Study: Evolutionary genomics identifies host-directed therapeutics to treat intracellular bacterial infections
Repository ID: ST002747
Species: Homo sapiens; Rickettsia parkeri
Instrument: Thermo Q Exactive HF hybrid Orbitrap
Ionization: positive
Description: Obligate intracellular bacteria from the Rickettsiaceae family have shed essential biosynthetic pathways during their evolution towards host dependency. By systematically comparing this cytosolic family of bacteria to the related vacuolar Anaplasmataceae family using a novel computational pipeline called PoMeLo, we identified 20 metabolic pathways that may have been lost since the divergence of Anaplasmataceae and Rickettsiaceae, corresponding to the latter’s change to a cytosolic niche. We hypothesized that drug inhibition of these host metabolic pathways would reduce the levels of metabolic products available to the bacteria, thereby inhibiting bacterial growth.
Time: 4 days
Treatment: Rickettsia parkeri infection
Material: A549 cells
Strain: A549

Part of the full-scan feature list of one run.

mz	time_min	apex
803.6260	6.01	2.8e6
1522.1516	6.02	9.4e6
843.5928	6.02	5.3e6
1520.1038	6.02	2.0e6
1527.1598	6.02	1.7e6
1547.2296	6.02	7.7e6
1478.0911	6.02	3.7e6
740.9394	6.02	3.4e6
1515.1527	6.02	3.2e6
752.3376	6.02	3.1e6
745.4646	6.02	1.6e6
1452.0787	6.03	9.7e6
708.5118	6.03	4.0e6
736.5437	6.03	3.2e6
327.0779	6.03	3.2e6
804.6614	6.03	2.5e6
802.6214	6.04	1.0e7
1342.9264	6.04	8.8e6
746.2396	6.04	7.1e6
745.4335	6.04	6.2e6
746.9927	6.04	5.3e6
747.7581	6.04	4.7e6
846.6381	6.04	2.6e6
373.0450	6.04	2.1e6
723.5098	6.04	2.0e6
1565.1682	6.04	1.5e6
750.6156	6.04	8.6e6
1504.1051	6.04	2.7e6
847.7260	6.04	2.1e6
373.2964	6.04	1.9e6
1435.0638	6.04	1.6e6
373.0563	6.04	1.5e6
1537.1581	6.05	1.5e6
373.3074	6.05	1.5e6
746.9505	6.06	3.2e6
1531.2221	6.07	2.5e6
1503.1630	6.07	2.3e6
611.5408	6.07	1.4e6
827.6658	6.08	5.2e6
830.5899	6.08	1.9e6
768.5884	6.08	4.6e6
1549.1711	6.08	2.8e6
1528.1765	6.08	2.5e6
772.5378	6.09	6.6e6
772.5546	6.09	2.9e6
934.6380	6.09	2.0e6
1592.2226	6.10	1.7e6
792.5643	6.10	1.7e6
774.0070	6.10	1.5e6
780.5842	6.10	3.5e6
1554.2019	6.10	1.8e6
802.6564	6.10	1.4e6
772.2801	6.10	1.3e6
782.5684	6.11	5.7e6
1567.2132	6.11	2.7e6
1548.2392	6.11	1.7e6
1504.1967	6.11	1.7e6
776.5797	6.11	1.6e6
831.6784	6.11	1.5e6
873.7418	6.11	1.5e6
552.5351	6.11	9.3e5
676.5276	6.12	6.6e6
540.5355	6.12	3.4e6
772.2268	6.12	2.6e6
914.6635	6.12	2.6e6
1530.2159	6.12	2.6e6
706.5371	6.12	2.2e6
354.2848	6.12	2.1e6
772.9980	6.12	2.0e6
1574.2339	6.12	1.5e6
810.6368	6.12	9.6e6
301.7931	6.12	9.2e6
820.5836	6.12	3.4e6
809.6250	6.12	1.8e6
1555.2062	6.12	1.8e6
392.2278	6.12	1.5e6
781.5903	6.12	1.5e6
716.5571	6.12	1.2e6
1582.2211	6.12	1.2e6
591.5356	6.12	1.0e6
773.8400	6.13	2.0e6
771.3858	6.13	1.9e6
1451.1513	6.13	1.8e6
348.2015	6.13	1.7e6
1448.1439	6.14	9.8e6
830.6751	6.14	3.7e6
803.6630	6.14	1.7e6
724.5261	6.14	1.6e6
735.5733	6.14	1.0e6
1546.1258	6.14	9.9e5
1461.1457	6.14	9.5e5
1584.2298	6.15	7.3e6
1501.1716	6.15	4.0e6
1446.0910	6.15	2.6e6
1480.2028	6.15	1.1e6
834.5979	6.15	9.2e5
831.5924	6.15	8.4e5
1472.1076	6.15	4.9e6
658.5409	6.16	8.8e6
561.5242	6.16	7.2e6
1450.1480	6.16	4.6e6
828.6365	6.16	2.4e6
862.6315	6.16	1.8e6
339.2893	6.17	3.1e6
1447.0944	6.17	2.4e6
888.6479	6.17	2.3e6
1487.1753	6.17	2.3e6
1434.0916	6.17	2.3e6
1512.1696	6.17	1.9e6
364.2608	6.17	1.6e6
484.2826	6.17	1.6e6
1493.1075	6.17	1.3e6
846.5972	6.17	1.2e6
436.2539	6.17	1.0e6
805.6648	6.17	8.9e5
1564.1662	6.17	7.3e6
1473.1115	6.17	3.8e6
301.7976	6.17	3.7e6
1502.1688	6.17	3.0e6
1484.1092	6.17	2.7e6
462.2979	6.17	2.6e6
1407.0903	6.17	2.2e6
480.3085	6.17	1.9e6
1590.1862	6.17	1.2e6
392.2919	6.17	1.0e6
829.6782	6.17	9.1e5
608.5256	6.18	2.9e6
870.6697	6.18	1.3e6
1430.0946	6.19	6.1e6
866.6540	6.19	3.3e6
841.6417	6.19	3.0e6
702.8764	6.19	9.2e5
813.0378	6.19	8.6e5
846.6374	6.19	8.3e6
1464.1363	6.19	7.8e6
301.7928	6.19	5.5e6
1485.1101	6.19	2.4e6
853.6798	6.19	2.1e6
799.5956	6.19	1.2e6
502.2933	6.19	1.0e6
1480.1103	6.20	8.2e6
1574.2103	6.20	4.5e6
1508.2073	6.20	4.2e6
774.5433	6.20	1.4e6
1460.1127	6.20	1.3e6
521.5126	6.20	1.3e6
721.5599	6.20	7.8e5
821.6235	6.21	9.1e6
740.5591	6.21	9.0e6
684.5567	6.21	6.4e6
782.5696	6.21	6.1e6
611.5397	6.21	4.2e6
746.5641	6.21	3.9e6
1522.1201	6.21	3.7e6
678.5435	6.21	3.0e6
1537.2173	6.21	2.8e6
762.2035	6.21	1.4e6
1530.1203	6.21	1.2e6
752.9306	6.21	1.2e6
834.6374	6.21	1.0e6
854.6836	6.21	1.4e6
1513.1787	6.21	1.2e6
1497.2013	6.21	1.1e6
1534.2165	6.22	1.0e7
550.6285	6.23	4.7e6
801.6512	6.23	2.7e6
720.5547	6.23	1.5e6
1582.2097	6.23	1.2e6
588.5425	6.23	8.9e5
783.5742	6.24	3.2e6
1522.2121	6.24	2.1e6
1459.1159	6.24	1.2e6
563.5392	6.24	9.6e5
758.5696	6.24	9.0e6
890.6620	6.24	8.2e6
1532.1580	6.24	3.4e6
1520.1848	6.24	3.1e6
784.5827	6.24	2.6e6
1588.2465	6.25	2.5e6
705.5586	6.25	1.1e7
1547.2220	6.25	5.2e6
804.5897	6.25	2.4e6
587.5406	6.25	1.5e6
1492.1658	6.26	8.4e6
827.6670	6.26	2.7e6
1523.2182	6.26	2.0e6
810.5991	6.28	7.2e6
875.7220	6.28	3.9e6
889.7385	6.28	3.4e6
936.6506	6.28	2.4e6
1542.1787	6.28	9.1e6
819.5953	6.28	7.5e6
787.3406	6.28	5.6e6
1546.2133	6.28	5.2e6
790.8816	6.28	3.8e6
789.0445	6.28	3.6e6
788.9711	6.28	2.8e6
813.6265	6.28	1.5e6
301.7924	6.29	8.1e6
789.0203	6.29	7.6e6
789.7302	6.29	4.3e6
812.7174	6.29	1.8e6
394.0496	6.29	1.8e6
788.2840	6.29	1.7e6
789.5094	6.30	3.4e6
1577.3527	6.30	2.1e6
788.2187	6.30	8.9e6
789.2132	6.30	3.9e6
394.0631	6.30	1.6e6
787.2150	6.30	1.2e6
848.6539	6.31	9.5e6
1543.1880	6.31	9.0e6
731.5765	6.31	5.0e6
394.3139	6.31	1.5e6
301.7965	6.32	5.6e6
790.5369	6.32	1.7e6
394.3005	6.32	1.7e6
789.8743	6.32	3.2e6
1549.2323	6.35	4.8e6
1528.1666	6.35	2.5e6
1586.2401	6.35	7.4e6
827.6360	6.35	4.9e6
846.6702	6.35	4.6e6
1498.1218	6.35	4.3e6
301.7877	6.35	4.2e6
846.6128	6.35	4.0e6
1566.1599	6.35	3.1e6
815.0635	6.35	2.0e6
1554.1838	6.35	1.7e6
852.6496	6.36	2.9e6
1574.2486	6.37	3.2e6
1510.1203	6.37	1.7e6
857.6749	6.37	1.7e6
1556.1952	6.37	1.4e6
1487.1255	6.37	1.0e6
285.2421	6.37	9.4e5
549.4880	6.37	3.8e6
767.5798	6.37	2.3e6
808.6238	6.37	1.2e6
719.5768	6.37	1.2e6
629.5512	6.38	5.9e6
1568.1976	6.38	5.2e6
872.6874	6.38	4.3e6
815.5446	6.38	2.4e6
814.2121	6.38	2.1e6
871.6902	6.38	1.8e6
858.6738	6.38	1.5e6
745.5943	6.38	1.3e6
915.7527	6.38	1.3e6
635.5448	6.39	4.4e6
870.6228	6.39	3.3e6
792.5540	6.39	2.1e6
589.4805	6.39	4.3e6
820.6187	6.39	2.1e6
1490.1147	6.39	1.9e6
782.6030	6.39	1.2e6
823.4688	6.39	1.0e6
744.6484	6.39	9.9e5
587.5397	6.39	8.3e5
836.6135	6.40	7.0e6
766.5758	6.40	5.1e6
1484.9205	6.40	4.0e6
785.6240	6.40	3.2e6
901.7382	6.40	1.5e6
1589.1508	6.40	1.0e6
804.5910	6.41	1.0e7
890.6630	6.41	9.2e6
537.5358	6.41	3.3e6
681.4837	6.41	2.4e6
1592.1953	6.41	1.8e6
856.6898	6.41	1.7e6
813.2940	6.41	1.7e6
721.5928	6.41	1.5e6
611.6458	6.41	1.4e6
916.7548	6.41	9.8e5
659.5986	6.41	9.3e5
579.5350	6.41	1.1e6
836.6541	6.42	1.9e6
312.2612	6.42	1.0e6
744.5552	6.42	8.2e5
833.6518	6.43	1.4e6
898.7003	6.43	1.3e6
1576.2049	6.43	1.0e6
548.5402	6.44	6.0e6
846.6405	6.44	4.5e6
827.6665	6.44	2.5e6
878.6630	6.44	1.9e6
862.6293	6.44	1.5e6
643.5304	6.44	1.1e6
723.5652	6.44	8.6e5
787.6708	6.44	7.3e6
339.2893	6.44	5.8e6
575.5032	6.44	4.7e6
311.2579	6.44	4.5e6
1281.8416	6.44	3.0e6
665.5122	6.44	2.0e6
697.3660	6.44	1.1e6
1595.2272	6.44	7.8e5
588.5335	6.45	1.3e6
760.5851	6.46	9.1e6
615.4964	6.46	7.2e6
761.6555	6.46	7.1e6
1524.1337	6.46	3.4e6
549.5439	6.46	2.4e6
631.4705	6.46	1.9e6
1466.1159	6.46	1.7e6
854.6733	6.46	1.6e6
1182.9895	6.46	1.2e6
735.5730	6.46	8.9e5
1557.2299	6.47	3.5e6
1560.1930	6.48	5.5e6
1542.1806	6.48	5.2e6
1534.1792	6.48	2.9e6
1463.1236	6.48	1.8e6
756.6325	6.48	1.7e6
1181.9860	6.48	1.5e6
1590.1697	6.48	1.3e6
1474.1202	6.48	1.2e6
769.5551	6.48	1.2e6
1313.0614	6.48	1.2e6
1531.2086	6.48	1.1e6
665.4605	6.48	8.1e5
837.6857	6.48	7.6e6
1587.2125	6.48	3.9e6
510.5250	6.48	2.9e6
613.5545	6.48	2.3e6
747.7263	6.48	1.6e6
733.5573	6.48	1.5e6
782.6506	6.48	1.4e6
805.6416	6.48	1.3e6
550.5554	6.48	1.3e6
1514.1167	6.48	1.3e6
747.9450	6.48	9.4e5
746.2162	6.49	1.1e6
1476.1298	6.49	9.9e5
1155.9726	6.49	8.4e5
313.2735	6.50	4.1e6
1548.1983	6.50	1.9e6
1339.0755	6.50	1.5e6
593.5147	6.50	1.4e6
1591.1694	6.50	1.1e6
1154.7613	6.50	9.3e5
606.5538	6.50	7.8e6
1586.2094	6.50	4.4e6
838.6879	6.50	4.2e6
768.5520	6.50	3.5e6
847.6889	6.50	3.0e6
1520.1541	6.50	2.7e6
833.6744	6.50	2.3e6
1588.2197	6.50	2.1e6
1462.1213	6.50	2.0e6
746.9428	6.50	1.9e6
1508.1462	6.50	1.7e6
1532.2071	6.50	1.6e6
1515.1183	6.50	1.3e6
746.1797	6.50	1.1e6
783.6539	6.50	1.0e6
803.6769	6.50	8.7e5
757.6374	6.50	8.1e5
785.5903	6.51	3.2e6
1506.1483	6.51	1.4e6
1530.1510	6.51	1.2e6
639.5734	6.51	7.7e5
601.5193	6.52	1.1e6
775.5939	6.52	7.9e5
1518.1519	6.52	6.0e6
1475.1252	6.52	1.2e6
511.5283	6.52	1.1e6
774.6593	6.53	6.5e6
1485.9523	6.53	4.4e6
1526.1539	6.53	3.2e6
592.5672	6.53	9.1e5
1208.0024	6.54	1.3e6
337.2738	6.54	1.2e6
821.6531	6.54	9.2e5
784.5856	6.54	5.8e6
916.6796	6.54	3.1e6
874.6684	6.54	2.0e6
1490.9079	6.54	8.3e5
622.5415	6.54	7.8e5
637.5602	6.55	7.6e6
1519.1844	6.55	6.9e6
1468.9256	6.55	4.8e6
808.6667	6.55	2.8e6
1568.1715	6.55	1.5e6
648.5565	6.55	1.2e6
496.5094	6.55	9.2e5
826.6591	6.56	9.9e6
818.6418	6.56	2.4e6
1552.1945	6.56	1.9e6
856.6914	6.56	1.8e6
641.5118	6.56	1.4e6
1155.7653	6.56	8.3e5
1291.8601	6.56	1.3e6
1387.1100	6.56	8.4e5
820.6207	6.57	2.7e6
638.5666	6.57	2.2e6
743.5787	6.57	1.8e6
1596.2577	6.57	1.3e6
778.6225	6.57	1.2e6
